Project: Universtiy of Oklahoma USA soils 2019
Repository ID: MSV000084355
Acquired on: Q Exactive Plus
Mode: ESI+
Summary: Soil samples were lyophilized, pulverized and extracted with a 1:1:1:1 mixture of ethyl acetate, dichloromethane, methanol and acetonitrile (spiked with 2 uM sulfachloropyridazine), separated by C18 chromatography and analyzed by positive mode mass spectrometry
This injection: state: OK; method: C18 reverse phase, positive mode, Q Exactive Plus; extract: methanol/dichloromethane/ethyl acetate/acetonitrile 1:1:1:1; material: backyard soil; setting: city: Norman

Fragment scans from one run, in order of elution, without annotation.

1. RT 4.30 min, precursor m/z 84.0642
strong (>30%): 56.050
weak (<5%): 70.970 69.058 67.055 57.071

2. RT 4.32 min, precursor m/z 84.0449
strong (>30%): 84.045
medium (5-30%): 56.050
weak (<5%): 67.055 60.958

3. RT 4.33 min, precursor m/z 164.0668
strong (>30%): 141.025 100.025
medium (5-30%): 140.982 140.030 123.040 118.035 117.966 82.014
weak (<5%): 141.051 139.982 136.076 120.102 118.065 116.966 108.089 102.091 91.055 84.960 81.946 56.965 54.035 53.002

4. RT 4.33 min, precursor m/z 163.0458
strong (>30%): 163.046 140.030 139.982
medium (5-30%): 138.034 122.019 116.966 105.034 84.960 80.945
weak (<5%): 145.064 117.070 98.956 56.965

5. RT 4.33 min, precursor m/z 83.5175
strong (>30%): 56.050
medium (5-30%): 72.873 68.635 50.444

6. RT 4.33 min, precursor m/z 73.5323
strong (>30%): 57.034 56.050
medium (5-30%): 67.728 66.512

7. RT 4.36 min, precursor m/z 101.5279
strong (>30%): 79.018 56.965
medium (5-30%): 88.023 70.013
weak (<5%): 97.992 61.008 59.061

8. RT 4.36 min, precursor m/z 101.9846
strong (>30%): 79.018 56.965
medium (5-30%): 88.024 70.013

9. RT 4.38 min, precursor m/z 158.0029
strong (>30%): 125.003 106.992 97.008
medium (5-30%): 148.018 130.008 120.024 78.997 56.966
weak (<5%): 158.003 130.086 124.053 115.046 113.060 112.112 112.076 102.055 95.049 74.024 70.066 69.070

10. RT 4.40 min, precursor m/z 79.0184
strong (>30%): 79.022 63.998
medium (5-30%): 72.460 69.933 61.011 50.901

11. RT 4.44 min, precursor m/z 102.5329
strong (>30%): 79.018 56.965
medium (5-30%): 88.023 70.013
weak (<5%): 97.029

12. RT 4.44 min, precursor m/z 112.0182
strong (>30%): 98.007 89.002 86.018 77.013 68.008 61.040 56.966
medium (5-30%): 88.005 84.081

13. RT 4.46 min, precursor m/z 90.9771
strong (>30%): 56.965
medium (5-30%): 79.018 77.013 73.085
weak (<5%): 88.024 77.009 70.013

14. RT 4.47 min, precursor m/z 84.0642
strong (>30%): 56.050
weak (<5%): 67.055 55.055

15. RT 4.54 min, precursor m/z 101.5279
strong (>30%): 79.018 56.965
medium (5-30%): 88.023 70.013
weak (<5%): 97.992 61.008 59.061

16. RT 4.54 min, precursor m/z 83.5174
strong (>30%): 56.050

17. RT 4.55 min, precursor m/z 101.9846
strong (>30%): 79.018 56.965
medium (5-30%): 88.023 70.013
weak (<5%): 61.008

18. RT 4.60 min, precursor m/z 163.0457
strong (>30%): 163.046 140.030 139.982
medium (5-30%): 138.034 122.019 116.966 105.034 84.960 80.945
weak (<5%): 98.956 76.928 56.965

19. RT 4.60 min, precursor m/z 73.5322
strong (>30%): 57.034 56.050
medium (5-30%): 53.346

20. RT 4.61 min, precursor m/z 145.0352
strong (>30%): 122.019
medium (5-30%): 145.035 97.008 78.997 60.987
weak (<5%): 140.029 121.966 120.024 104.009 99.003 84.960 62.930

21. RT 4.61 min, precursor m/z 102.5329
strong (>30%): 79.018 56.965
medium (5-30%): 88.024 70.013

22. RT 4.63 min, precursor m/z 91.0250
strong (>30%): 56.965
medium (5-30%): 79.018 73.085 65.039

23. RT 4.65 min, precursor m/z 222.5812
strong (>30%): 199.996 176.980 56.965
medium (5-30%): 202.039 200.022 194.991 188.023 184.028 182.012 181.986 171.992 170.012 163.018 158.970 125.986 121.017 103.007 97.992 84.996 54.035
weak (<5%): 140.002 107.976

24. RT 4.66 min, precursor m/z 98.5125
strong (>30%): 56.965
weak (<5%): 70.066 57.070

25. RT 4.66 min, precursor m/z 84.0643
strong (>30%): 56.050
weak (<5%): 67.055

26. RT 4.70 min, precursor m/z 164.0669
strong (>30%): 141.025 100.025
medium (5-30%): 141.051 140.982 140.030 123.040 118.035 82.014 69.977 56.966
weak (<5%): 164.070 156.033 139.982 136.075 130.011 129.062 120.102 119.842 118.065 117.966 105.034 57.071

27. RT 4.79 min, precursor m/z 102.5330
strong (>30%): 79.018 56.965
medium (5-30%): 88.024 70.013
weak (<5%): 91.029 87.109

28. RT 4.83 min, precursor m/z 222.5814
strong (>30%): 199.996 176.980
medium (5-30%): 202.039 194.991 188.023 184.028 181.986 163.018 158.970 121.017 103.007 56.965 54.035
weak (<5%): 182.011 174.985 171.992 170.012 140.002 125.986 100.023 97.992 84.996

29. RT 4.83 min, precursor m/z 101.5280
strong (>30%): 79.018 56.965
medium (5-30%): 88.024 70.013
weak (<5%): 97.992 61.008 59.061

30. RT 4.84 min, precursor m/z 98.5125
strong (>30%): 56.965
weak (<5%): 70.066

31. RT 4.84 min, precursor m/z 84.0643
strong (>30%): 56.050
weak (<5%): 67.055

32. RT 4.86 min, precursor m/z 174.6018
strong (>30%): 92.950 84.960
medium (5-30%): 163.093 159.969 154.088 151.018 150.014 148.088 143.997 141.958 131.974 125.986 123.023 122.019 117.998 113.964 102.971 99.987 72.938 58.961 56.965 55.055

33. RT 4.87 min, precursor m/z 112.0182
strong (>30%): 98.008 89.002 77.013 68.008 56.966
medium (5-30%): 86.019 78.905 61.040 58.089

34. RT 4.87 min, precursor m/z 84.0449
strong (>30%): 84.045
medium (5-30%): 56.050
weak (<5%): 81.877 57.070

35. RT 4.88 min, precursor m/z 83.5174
strong (>30%): 57.339 56.050 55.055 53.500

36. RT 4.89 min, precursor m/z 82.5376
strong (>30%): 72.074 55.055
medium (5-30%): 55.298

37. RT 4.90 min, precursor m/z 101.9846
strong (>30%): 79.018 56.965
medium (5-30%): 88.024 70.013

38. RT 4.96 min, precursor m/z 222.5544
strong (>30%): 199.996 176.980
medium (5-30%): 194.991 181.986 158.969 97.992 56.965
weak (<5%): 202.038 188.023 174.985 171.992 123.017 122.009 116.002 114.037 114.012 113.004 110.006 103.007 85.011 82.995 54.035

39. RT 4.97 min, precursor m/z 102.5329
strong (>30%): 79.018 56.965
medium (5-30%): 88.023 70.013
weak (<5%): 94.993 80.016

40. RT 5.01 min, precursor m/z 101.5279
strong (>30%): 79.018 56.965
medium (5-30%): 88.023 70.013
weak (<5%): 97.992 61.008 59.061

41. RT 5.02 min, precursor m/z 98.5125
strong (>30%): 56.965
weak (<5%): 70.066 57.045

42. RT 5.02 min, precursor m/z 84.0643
strong (>30%): 56.050
weak (<5%): 69.058 67.055 57.071

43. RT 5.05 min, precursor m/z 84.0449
strong (>30%): 84.045
medium (5-30%): 56.050

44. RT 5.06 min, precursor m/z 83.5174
strong (>30%): 71.636 56.050
medium (5-30%): 77.290 73.116 52.756 51.326

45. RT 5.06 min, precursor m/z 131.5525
strong (>30%): 122.019 99.004 86.097
medium (5-30%): 97.008
weak (<5%): 120.024 104.009 80.993 78.997 69.070 60.987

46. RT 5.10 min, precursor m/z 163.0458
strong (>30%): 163.046 140.030
medium (5-30%): 139.982 138.034 122.019 116.966 105.034 84.960 80.945
weak (<5%): 156.033 138.024 129.062 98.956 91.055 76.929 57.071 56.965

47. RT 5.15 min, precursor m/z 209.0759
strong (>30%): 84.960
medium (5-30%): 202.038 188.023 185.969 184.028 145.001 143.997 126.990 125.986 121.017 103.007 102.971 85.963 59.050 56.965
weak (<5%): 184.969 175.984 170.012 167.013 140.002 120.981 83.086

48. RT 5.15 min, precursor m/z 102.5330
strong (>30%): 79.018 56.965
medium (5-30%): 88.024 70.013
weak (<5%): 91.028 72.908 59.007

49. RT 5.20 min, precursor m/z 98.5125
strong (>30%): 56.965
weak (<5%): 70.066 56.050

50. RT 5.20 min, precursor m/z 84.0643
strong (>30%): 56.050
weak (<5%): 67.055

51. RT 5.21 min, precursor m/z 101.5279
strong (>30%): 79.018 56.965
medium (5-30%): 88.023 70.013
weak (<5%): 97.992 61.008 59.061

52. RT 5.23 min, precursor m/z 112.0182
strong (>30%): 98.007 89.002 77.013 56.965
medium (5-30%): 100.029 94.066 86.018 68.008 61.040 60.045
weak (<5%): 88.005

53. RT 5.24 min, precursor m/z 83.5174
strong (>30%): 74.968 71.881 56.050

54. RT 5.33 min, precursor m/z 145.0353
strong (>30%): 122.019
medium (5-30%): 145.035 121.966 97.008 78.997
weak (<5%): 140.030 120.023 104.009 84.960 80.993 62.930 60.987

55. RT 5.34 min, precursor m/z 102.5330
strong (>30%): 79.018 56.965
medium (5-30%): 88.023 70.013
weak (<5%): 81.084 74.976 59.007 50.042

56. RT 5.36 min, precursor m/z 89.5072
strong (>30%): 72.081
medium (5-30%): 72.045 61.029
weak (<5%): 70.066

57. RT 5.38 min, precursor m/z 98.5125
strong (>30%): 56.965
weak (<5%): 70.066 57.045

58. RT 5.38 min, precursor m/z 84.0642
strong (>30%): 56.050
weak (<5%): 67.055

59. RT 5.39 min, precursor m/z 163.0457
strong (>30%): 163.046 140.030
medium (5-30%): 139.982 138.034 122.019 116.966 84.960 80.946
weak (<5%): 107.086 105.034 98.956 76.929 56.965

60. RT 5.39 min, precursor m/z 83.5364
strong (>30%): 56.050

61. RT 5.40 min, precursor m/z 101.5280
strong (>30%): 79.018 56.965
medium (5-30%): 88.023 70.013
weak (<5%): 97.992 61.008 59.061

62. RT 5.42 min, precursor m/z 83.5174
strong (>30%): 69.786
medium (5-30%): 73.566 57.343 56.050 51.178

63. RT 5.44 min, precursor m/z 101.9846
strong (>30%): 79.018 56.965
medium (5-30%): 88.024 70.013
